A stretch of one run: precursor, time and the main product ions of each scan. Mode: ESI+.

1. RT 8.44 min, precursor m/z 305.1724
peak_list <- data.frame(mass = c(305.1718),
  intensity = c(100))

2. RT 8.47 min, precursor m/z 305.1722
peak_list <- data.frame(mass = c(305.1718),
  intensity = c(100))

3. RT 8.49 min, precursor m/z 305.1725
peak_list <- data.frame(mass = c(305.1722),
  intensity = c(100))

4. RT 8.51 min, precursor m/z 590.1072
peak_list <- data.frame(mass = c(76.0754, 168.0113, 186.0219, 219.0591, 305.1726, 306.1761, 307.1878, 308.0161, 326.0268, 348.0479, 366.0576, 378.0267, 379.0299, 387.0317, 523.5526, 543.5685, 544.0696, 544.5687, 552.5743, 553.0760, 553.5747, 561.0875, 572.0977, 572.5974, 581.1025, 581.6041, 582.1011, 590.1064),
  intensity = c(100, 50, 18, 12, 50, 11, 15, 41, 34, 25, 23, 16, 16, 11, 11, 19, 12, 10, 41, 26, 17, 13, 14, 10, 42, 24, 17, 60))

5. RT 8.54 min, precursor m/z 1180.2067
peak_list <- data.frame(mass = c(722.0646, 1028.0884, 1046.0970, 1068.1158, 1086.1249, 1087.1276, 1088.1273, 1089.1284, 1103.1532, 1104.1410, 1105.1390, 1106.1357, 1107.1367, 1121.1661, 1122.1638, 1143.1831, 1144.1888, 1145.1841, 1161.1951, 1162.1970, 1163.1956, 1164.1984, 1165.1923, 1180.2073),
  intensity = c(1, 2, 1, 2, 8, 5, 3, 1, 2, 11, 6, 5, 2, 2, 1, 5, 3, 3, 19, 13, 9, 4, 1, 100))

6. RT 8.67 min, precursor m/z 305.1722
peak_list <- data.frame(mass = c(83.0485, 305.1721),
  intensity = c(1, 100))

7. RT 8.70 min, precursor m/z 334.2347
peak_list <- data.frame(mass = c(315.1949, 332.2194, 334.2346),
  intensity = c(5, 8, 100))

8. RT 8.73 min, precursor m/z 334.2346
peak_list <- data.frame(mass = c(315.1914, 332.2204, 334.2346),
  intensity = c(4, 6, 100))

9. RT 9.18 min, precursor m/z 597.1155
peak_list <- data.frame(mass = c(76.0752, 168.0110, 186.0215, 219.0581, 308.0157, 309.0186, 320.0518, 326.0263, 327.0262, 348.0468, 358.0102, 366.0572, 370.0276, 378.0276, 530.5590, 550.5751, 551.0767, 559.5809, 560.0811, 560.5797, 568.0930, 579.1053, 581.0995, 588.1083, 588.6101, 589.1096, 592.0352, 597.1137),
  intensity = c(100, 53, 21, 15, 46, 9, 12, 42, 10, 30, 14, 28, 9, 11, 10, 15, 11, 40, 23, 18, 12, 10, 9, 33, 21, 16, 10, 56))

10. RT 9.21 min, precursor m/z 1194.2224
peak_list <- data.frame(mass = c(1028.0839, 1068.1149, 1069.1128, 1086.1256, 1087.1278, 1088.1249, 1089.1311, 1103.1506, 1104.1570, 1105.1542, 1118.1506, 1119.1562, 1120.1516, 1121.1544, 1135.1776, 1136.1790, 1143.1819, 1144.1855, 1145.1864, 1146.1838, 1161.1936, 1162.1960, 1163.1934, 1164.1956, 1175.2098, 1176.2123, 1177.2115, 1194.2222),
  intensity = c(2, 3, 1, 8, 4, 3, 1, 4, 2, 1, 6, 4, 3, 1, 2, 2, 7, 5, 3, 1, 18, 11, 8, 4, 7, 3, 3, 100))

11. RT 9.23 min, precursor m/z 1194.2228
peak_list <- data.frame(mass = c(1028.0834, 1029.0861, 1068.1163, 1069.1183, 1086.1263, 1087.1301, 1088.1261, 1089.1272, 1103.1538, 1104.1569, 1118.1527, 1119.1562, 1120.1536, 1135.1775, 1136.1842, 1143.1851, 1144.1880, 1145.1849, 1161.1945, 1162.1975, 1163.1935, 1164.1952, 1165.1936, 1175.2092, 1176.2136, 1177.2091, 1178.2085, 1194.2236),
  intensity = c(3, 1, 3, 2, 9, 5, 3, 2, 3, 2, 7, 4, 3, 3, 1, 7, 4, 3, 18, 12, 9, 4, 1, 7, 4, 3, 1, 100))

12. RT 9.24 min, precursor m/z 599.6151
peak_list <- data.frame(mass = c(76.0752, 168.0113, 186.0219, 219.0592, 308.0162, 309.0183, 326.0268, 327.0288, 348.0472, 358.0108, 366.0583, 530.5601, 531.0597, 531.5590, 550.5762, 551.0765, 551.5751, 559.5838, 560.0831, 560.5807, 561.0818, 588.1080, 588.6110, 589.1086, 589.6103, 597.1149, 597.6161, 598.1147),
  intensity = c(100, 51, 18, 15, 39, 9, 32, 11, 22, 10, 19, 9, 12, 12, 18, 18, 16, 22, 34, 32, 16, 9, 21, 21, 14, 13, 31, 37))

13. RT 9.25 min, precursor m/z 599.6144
peak_list <- data.frame(mass = c(76.0753, 168.0116, 186.0219, 219.0589, 308.0165, 309.0193, 320.0523, 326.0268, 327.0293, 328.0246, 348.0470, 366.0583, 378.0265, 379.0264, 531.0607, 550.5770, 551.0780, 551.5748, 559.5837, 560.0828, 560.5816, 561.0826, 580.1041, 588.6108, 589.1086, 589.6093, 597.1132, 597.6157),
  intensity = c(100, 59, 21, 15, 49, 13, 12, 40, 12, 10, 27, 24, 10, 11, 10, 15, 16, 14, 19, 33, 27, 16, 10, 21, 22, 14, 9, 28))

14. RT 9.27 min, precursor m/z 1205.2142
peak_list <- data.frame(mass = c(1118.1615, 1161.1942, 1162.1954, 1163.1954, 1193.2206, 1194.2216, 1195.2223, 1196.2189, 1197.2191),
  intensity = c(6, 12, 6, 6, 100, 62, 50, 20, 10))

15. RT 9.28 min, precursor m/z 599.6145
peak_list <- data.frame(mass = c(76.0752, 168.0115, 186.0221, 219.0589, 308.0162, 309.0186, 320.0532, 326.0267, 327.0288, 348.0477, 358.0106, 359.0117, 366.0585, 378.0266, 531.0602, 550.5764, 551.0762, 551.5752, 559.5831, 560.0830, 560.5817, 561.0817, 588.6094, 589.1093, 589.6089, 597.1144, 597.6157, 598.1142),
  intensity = c(100, 63, 23, 17, 48, 13, 12, 44, 13, 32, 11, 11, 25, 13, 10, 14, 17, 15, 18, 30, 29, 16, 22, 20, 14, 11, 28, 35))

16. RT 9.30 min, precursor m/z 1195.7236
peak_list <- data.frame(mass = c(1086.1250, 1087.1353, 1143.1885, 1161.1931, 1162.1976, 1163.1947, 1175.2094, 1193.2190, 1194.2233),
  intensity = c(5, 4, 4, 10, 8, 5, 4, 100, 74))

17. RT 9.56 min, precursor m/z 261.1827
peak_list <- data.frame(mass = c(261.1463, 261.1827),
  intensity = c(18, 100))

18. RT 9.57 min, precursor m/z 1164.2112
peak_list <- data.frame(mass = c(1044.1177, 1070.1315, 1071.1334, 1072.1329, 1088.1411, 1089.1448, 1090.1385, 1091.1415, 1127.1918, 1128.1963, 1129.1919, 1145.1997, 1146.2015, 1147.1993, 1148.2036, 1164.2125),
  intensity = c(2, 14, 8, 5, 12, 8, 6, 3, 4, 3, 2, 23, 15, 12, 4, 100))

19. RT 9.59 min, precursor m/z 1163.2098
peak_list <- data.frame(mass = c(1070.1295, 1071.1340, 1072.1315, 1088.1438, 1089.1436, 1090.1394, 1145.2020, 1146.2020, 1147.1978, 1163.2103),
  intensity = c(11, 7, 5, 8, 5, 4, 15, 11, 7, 100))

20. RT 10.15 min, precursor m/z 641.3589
peak_list <- data.frame(mass = c(119.0850, 135.0800, 227.1540, 228.1574, 434.1839),
  intensity = c(12, 3, 100, 15, 5))

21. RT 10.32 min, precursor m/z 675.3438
peak_list <- data.frame(mass = c(119.0853, 135.0803, 261.1385, 262.1418, 415.2107, 437.1942),
  intensity = c(17, 4, 100, 20, 6, 4))

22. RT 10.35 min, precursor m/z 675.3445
peak_list <- data.frame(mass = c(119.0853, 135.0803, 261.1385, 262.1418, 415.2111),
  intensity = c(15, 5, 100, 17, 6))

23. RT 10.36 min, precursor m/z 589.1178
peak_list <- data.frame(mass = c(76.0752, 138.0371, 166.0318, 167.0307, 168.0113, 184.0426, 185.0403, 186.0218, 239.0845, 288.0076, 297.0143, 350.0630, 362.0298, 368.0735, 370.0289, 371.0335, 379.0345, 380.0371, 542.5779, 551.5818, 552.0824, 552.5816, 564.0977, 573.1060, 580.1114, 580.6142, 581.1094, 589.1160),
  intensity = c(100, 10, 92, 16, 30, 44, 15, 13, 69, 9, 11, 28, 9, 38, 15, 13, 13, 10, 9, 49, 34, 20, 10, 10, 40, 24, 12, 54))

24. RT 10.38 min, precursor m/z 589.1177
peak_list <- data.frame(mass = c(76.0753, 138.0374, 166.0321, 167.0309, 168.0114, 184.0427, 185.0399, 186.0216, 239.0853, 240.0887, 288.0088, 297.0154, 350.0631, 362.0311, 368.0733, 370.0286, 371.0342, 379.0345, 380.0364, 542.5771, 551.5836, 552.0844, 552.5828, 553.0838, 580.1118, 580.6125, 581.1124, 589.1174),
  intensity = c(100, 13, 91, 16, 27, 39, 11, 11, 68, 10, 14, 11, 38, 12, 39, 19, 17, 19, 13, 13, 50, 31, 21, 10, 36, 21, 15, 58))

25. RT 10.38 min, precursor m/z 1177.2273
peak_list <- data.frame(mass = c(1052.1184, 1070.1302, 1071.1365, 1072.1324, 1073.1342, 1102.1571, 1103.1639, 1104.1559, 1127.1909, 1128.1899, 1129.1897, 1145.2001, 1146.2023, 1147.2023, 1148.2029, 1159.2207, 1160.2152, 1161.2189, 1177.2263),
  intensity = c(1, 9, 6, 4, 1, 5, 3, 2, 4, 2, 1, 16, 10, 7, 3, 3, 2, 2, 100))

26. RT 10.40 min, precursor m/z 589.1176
peak_list <- data.frame(mass = c(76.0753, 138.0371, 166.0320, 167.0305, 168.0116, 184.0426, 185.0389, 239.0849, 288.0087, 297.0155, 350.0629, 362.0294, 368.0737, 370.0284, 371.0335, 379.0338, 380.0359, 393.0319, 542.5776, 551.5828, 552.0848, 552.5839, 553.0843, 573.1050, 580.1122, 580.6132, 581.1125, 589.1172),
  intensity = c(100, 14, 94, 18, 27, 38, 13, 73, 14, 11, 42, 12, 38, 21, 17, 23, 12, 10, 12, 58, 34, 24, 11, 10, 38, 22, 18, 59))

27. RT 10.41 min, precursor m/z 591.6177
peak_list <- data.frame(mass = c(76.0752, 138.0366, 166.0317, 167.0320, 168.0118, 184.0430, 185.0412, 186.0214, 239.0848, 240.0869, 288.0084, 350.0624, 368.0732, 371.0304, 380.0347, 536.5699, 543.0812, 543.5773, 551.5839, 552.0848, 552.5822, 553.0828, 553.5825, 580.1127, 580.6116, 581.1116, 581.6122, 589.6183),
  intensity = c(100, 15, 86, 17, 36, 42, 18, 16, 64, 15, 14, 24, 32, 12, 12, 12, 16, 14, 20, 45, 54, 25, 11, 12, 29, 29, 19, 36))

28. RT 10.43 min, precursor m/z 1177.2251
peak_list <- data.frame(mass = c(1070.1321, 1071.1338, 1072.1295, 1102.1576, 1103.1575, 1127.1910, 1145.1997, 1146.2012, 1147.2012, 1159.2198, 1160.2180, 1177.2241),
  intensity = c(10, 7, 4, 5, 3, 3, 15, 9, 7, 4, 3, 100))

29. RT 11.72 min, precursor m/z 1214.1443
peak_list <- data.frame(mass = c(1212.1399, 1212.3916, 1212.6415, 1214.1433),
  intensity = c(30, 66, 100, 44))

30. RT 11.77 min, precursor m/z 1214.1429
peak_list <- data.frame(mass = c(1212.1414, 1212.3918, 1212.6416, 1214.1475),
  intensity = c(23, 62, 100, 46))

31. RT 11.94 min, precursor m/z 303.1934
peak_list <- data.frame(mass = c(81.0695, 91.0540, 95.0855, 243.1734, 303.1930),
  intensity = c(7, 9, 5, 20, 100))

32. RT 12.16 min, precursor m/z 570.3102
peak_list <- data.frame(mass = c(89.0597, 105.0700, 133.0859, 570.3085),
  intensity = c(5, 27, 4, 100))

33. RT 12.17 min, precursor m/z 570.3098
peak_list <- data.frame(mass = c(89.0591, 105.0697, 121.0641, 133.0858, 570.3084),
  intensity = c(4, 28, 5, 6, 100))

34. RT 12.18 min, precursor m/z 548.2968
peak_list <- data.frame(mass = c(89.0590, 105.0699, 548.2942),
  intensity = c(5, 35, 100))

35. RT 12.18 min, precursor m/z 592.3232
peak_list <- data.frame(mass = c(89.0596, 105.0699, 133.0866, 592.3215),
  intensity = c(3, 17, 3, 100))

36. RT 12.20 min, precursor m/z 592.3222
peak_list <- data.frame(mass = c(105.0697, 592.3206),
  intensity = c(13, 100))

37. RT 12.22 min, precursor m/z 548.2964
peak_list <- data.frame(mass = c(89.0598, 105.0695, 106.0732, 133.0851, 548.2941),
  intensity = c(4, 33, 4, 4, 100))

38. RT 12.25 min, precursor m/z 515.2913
peak_list <- data.frame(mass = c(89.0596, 105.0696, 106.0721),
  intensity = c(5, 100, 8))

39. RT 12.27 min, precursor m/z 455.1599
peak_list <- data.frame(mass = c(107.0856, 119.0847, 135.0804, 455.1589),
  intensity = c(4, 10, 4, 100))

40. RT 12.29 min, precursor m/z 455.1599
peak_list <- data.frame(mass = c(107.0848, 119.0850, 135.0808, 455.1591),
  intensity = c(4, 10, 7, 100))

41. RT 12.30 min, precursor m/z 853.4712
peak_list <- data.frame(mass = c(419.1819, 420.1874, 455.1607, 853.4681),
  intensity = c(13, 4, 2, 100))

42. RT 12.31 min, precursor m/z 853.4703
peak_list <- data.frame(mass = c(419.1833, 420.1830, 455.1588, 853.4700),
  intensity = c(10, 2, 2, 100))

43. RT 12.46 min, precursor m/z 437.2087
peak_list <- data.frame(mass = c(149.0233, 167.9961, 177.0009, 186.0089, 195.0126, 204.0173, 204.9807, 217.0534, 222.9911, 235.0656, 241.0021, 251.0754, 253.0740, 261.0440, 265.0764, 270.1016, 271.0862, 279.0540, 279.1068, 297.0655, 298.1319, 307.1371, 308.1408, 335.1172, 437.2077),
  intensity = c(7, 5, 8, 6, 20, 9, 13, 11, 12, 10, 5, 9, 5, 25, 5, 7, 5, 23, 17, 27, 31, 56, 5, 6, 100))

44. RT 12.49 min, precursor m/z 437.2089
peak_list <- data.frame(mass = c(149.0236, 167.9964, 177.0027, 186.0074, 195.0127, 204.0182, 204.9815, 217.0538, 222.9911, 235.0654, 241.0019, 251.0756, 253.0753, 261.0439, 262.0456, 265.0741, 270.1010, 271.0893, 279.0548, 279.1068, 297.0644, 298.1331, 307.1381, 315.0755, 335.1170, 353.1275, 409.1830, 437.2083),
  intensity = c(7, 7, 9, 12, 26, 15, 19, 12, 15, 16, 8, 13, 11, 31, 4, 5, 9, 5, 23, 17, 25, 29, 58, 5, 6, 7, 6, 100))

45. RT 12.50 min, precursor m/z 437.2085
peak_list <- data.frame(mass = c(149.0232, 167.9958, 177.0025, 186.0075, 195.0129, 204.0182, 204.9806, 217.0528, 222.9918, 235.0648, 241.0016, 242.0694, 247.0636, 251.0762, 253.0760, 261.0429, 270.1004, 271.0854, 279.0540, 279.1069, 297.0649, 298.1326, 307.1380, 308.1388, 335.1191, 353.1272, 409.1833, 437.2085),
  intensity = c(9, 5, 8, 10, 24, 12, 16, 11, 12, 10, 5, 5, 5, 8, 8, 26, 8, 6, 25, 18, 26, 27, 59, 5, 5, 7, 5, 100))

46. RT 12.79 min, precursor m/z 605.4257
peak_list <- data.frame(mass = c(301.1406, 302.1416, 605.4226),
  intensity = c(22, 5, 100))

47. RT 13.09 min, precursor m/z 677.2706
peak_list <- data.frame(mass = c(195.0607, 281.0992, 299.1114, 367.1354, 453.1740, 539.2106, 674.7626, 677.2687),
  intensity = c(5, 19, 12, 15, 10, 8, 8, 100))

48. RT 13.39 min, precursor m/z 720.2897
peak_list <- data.frame(mass = c(281.1000, 299.1102, 367.1368, 385.1483, 453.1715, 625.2485, 717.7806, 720.2862),
  intensity = c(10, 5, 13, 4, 5, 3, 5, 100))

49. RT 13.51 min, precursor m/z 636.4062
peak_list <- data.frame(mass = c(89.0586, 321.2401, 322.2450, 636.4043),
  intensity = c(3, 28, 3, 100))

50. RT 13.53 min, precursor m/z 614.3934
peak_list <- data.frame(mass = c(89.0596, 105.0704, 133.0857, 301.1404, 614.3912),
  intensity = c(5, 4, 3, 7, 100))

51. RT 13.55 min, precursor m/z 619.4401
peak_list <- data.frame(mass = c(105.0703, 301.1412, 302.1423, 540.0051, 619.4379),
  intensity = c(5, 15, 4, 6, 100))

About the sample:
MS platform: impact II
Sample: run type: blank; method: positive mode, impact II
Data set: 04142022 B.cenocepacia pigment specific metabolism
